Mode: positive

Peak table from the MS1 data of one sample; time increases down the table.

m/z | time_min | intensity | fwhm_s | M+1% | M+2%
254.910 | 14.27 | 7.1e0 | 5 | - | -
109.517 | 14.27 | 5.1e0 | 5 | - | -
140.998 | 14.28 | 4.5e1 | 8 | - | -
158.968 | 14.28 | 2.7e1 | 11 | - | -
540.206 | 14.28 | 2.4e1 | 11 | - | -
142.991 | 14.28 | 2.2e1 | 4 | - | -
482.417 | 14.28 | 2.2e1 | 3 | - | -
101.508 | 14.28 | 1.4e1 | 16 | - | -
487.360 | 14.29 | 2.5e1 | 7 | - | -
617.432 | 14.29 | 1.1e1 | 7 | - | -
178.997 | 14.29 | 1.0e1 | 7 | - | -
269.091 | 14.29 | 8.1e0 | 4 | - | -
186.985 | 14.30 | 3.7e1 | 5 | - | -
965.571 | 14.30 | 8.1e0 | 4 | - | -
109.023 | 14.30 | 4.4e0 | 4 | - | -
167.984 | 14.31 | 4.1e0 | 6 | - | -
578.202 | 14.32 | 1.9e1 | 5 | - | -
100.015 | 14.32 | 1.8e1 | 12 | - | -
223.990 | 14.33 | 4.6e1 | 11 | - | -
160.984 | 14.33 | 7.1e0 | 11 | - | -
578.572 | 14.33 | 6.1e0 | 5 | - | -
505.259 | 14.33 | 4.5e1 | 8 | - | -
223.996 | 14.33 | 3.9e1 | 3 | - | -
467.286 | 14.33 | 3.8e1 | 10 | - | -
302.980 | 14.33 | 2.3e1 | 4 | - | -
505.267 | 14.34 | 4.1e1 | 12 | - | -
113.969 | 14.34 | 2.2e1 | 11 | - | -
286.910 | 14.35 | 1.3e1 | 5 | - | -
140.962 | 14.35 | 1.2e1 | 5 | - | -
111.976 | 14.35 | 7.5e0 | 3 | - | -
161.978 | 14.35 | 6.1e0 | 6 | - | -
145.959 | 14.36 | 2.7e1 | 7 | - | -
543.213 | 14.36 | 1.8e1 | 4 | - | -
300.975 | 14.36 | 1.3e1 | 3 | - | -
185.987 | 14.37 | 8.1e0 | 5 | - | -
109.519 | 14.37 | 6.1e0 | 7 | - | -
314.288 | 14.38 | 3.8e1 | 4 | - | -
158.973 | 14.38 | 2.1e1 | 6 | - | -
224.987 | 14.38 | 8.1e0 | 3 | - | -
592.595 | 14.38 | 7.1e0 | 6 | - | -
102.131 | 14.39 | 9.1e0 | 5 | - | -
186.984 | 14.41 | 4.6e1 | 9 | - | -
110.022 | 14.41 | 3.1e1 | 7 | - | -
290.609 | 14.41 | 2.0e1 | 6 | - | -
542.202 | 14.41 | 1.6e1 | 6 | - | -
256.923 | 14.42 | 1.2e1 | 7 | - | -
315.291 | 14.42 | 9.1e0 | 3 | - | -
241.890 | 14.43 | 3.6e1 | 14 | - | -
578.216 | 14.43 | 2.0e1 | 4 | - | -
128.957 | 14.43 | 9.1e0 | 6 | - | -
512.251 | 14.43 | 8.1e0 | 7 | - | -
270.603 | 14.43 | 1.6e1 | 7 | - | -
687.138 | 14.43 | 1.3e1 | 5 | - | -
125.972 | 14.43 | 1.1e1 | 10 | - | -
352.328 | 14.43 | 1.1e1 | 3 | - | -
377.320 | 14.43 | 6.1e0 | 5 | - | -
114.015 | 14.44 | 9.7e0 | 13 | - | -
101.018 | 14.44 | 8.3e0 | 5 | - | -
367.195 | 14.45 | 2.2e1 | 9 | - | -
537.199 | 14.45 | 2.0e1 | 3 | - | -
165.989 | 14.46 | 2.2e1 | 6 | - | -
158.965 | 14.46 | 1.8e1 | 5 | - | -
113.970 | 14.47 | 1.9e1 | 4 | - | -
641.114 | 14.47 | 1.1e1 | 7 | - | -
443.340 | 14.48 | 1.8e1 | 4 | - | -
578.198 | 14.48 | 1.3e1 | 5 | - | -
272.897 | 14.48 | 8.1e0 | 3 | - | -
269.979 | 14.48 | 6.1e0 | 2 | - | -
505.258 | 14.49 | 4.6e1 | 7 | - | -
542.213 | 14.49 | 1.6e1 | 4 | - | -
483.278 | 14.49 | 1.5e1 | 4 | - | -
185.990 | 14.49 | 9.0e0 | 6 | - | -
507.273 | 14.49 | 3.0e1 | 4 | - | -
449.268 | 14.49 | 2.5e1 | 3 | - | -
580.223 | 14.49 | 1.2e1 | 6 | - | -
286.908 | 14.49 | 1.2e1 | 5 | - | -
302.899 | 14.49 | 7.1e0 | 3 | - | -
100.960 | 14.49 | 4.1e0 | 4 | - | -
537.194 | 14.50 | 2.5e1 | 4 | - | -
156.994 | 14.50 | 1.6e1 | 3 | - | -
536.202 | 14.50 | 1.1e1 | 4 | - | -
178.996 | 14.50 | 1.1e1 | 3 | - | -
443.334 | 14.50 | 6.1e0 | 4 | - | -
648.641 | 14.50 | 5.1e0 | 5 | - | -
543.207 | 14.51 | 2.3e1 | 6 | - | -
144.986 | 14.51 | 1.6e1 | 5 | - | -
102.130 | 14.51 | 1.1e1 | 6 | - | -
109.107 | 14.51 | 5.1e0 | 4 | - | -
526.437 | 14.52 | 9.3e0 | 4 | - | -
485.299 | 14.53 | 2.6e1 | 10 | - | -
100.014 | 14.53 | 2.0e1 | 13 | - | -
160.982 | 14.53 | 7.1e0 | 6 | - | -
482.409 | 14.53 | 6.1e0 | 6 | - | -
270.103 | 14.54 | 4.7e1 | 4 | 36 | -
101.073 | 14.54 | 2.1e1 | 36 | - | -
165.998 | 14.54 | 2.0e1 | 5 | - | -
540.211 | 14.54 | 2.5e1 | 5 | - | -
109.519 | 14.54 | 9.1e0 | 5 | - | -
354.941 | 14.54 | 7.1e0 | 4 | - | -
312.273 | 14.55 | 1.6e1 | 5 | - | -
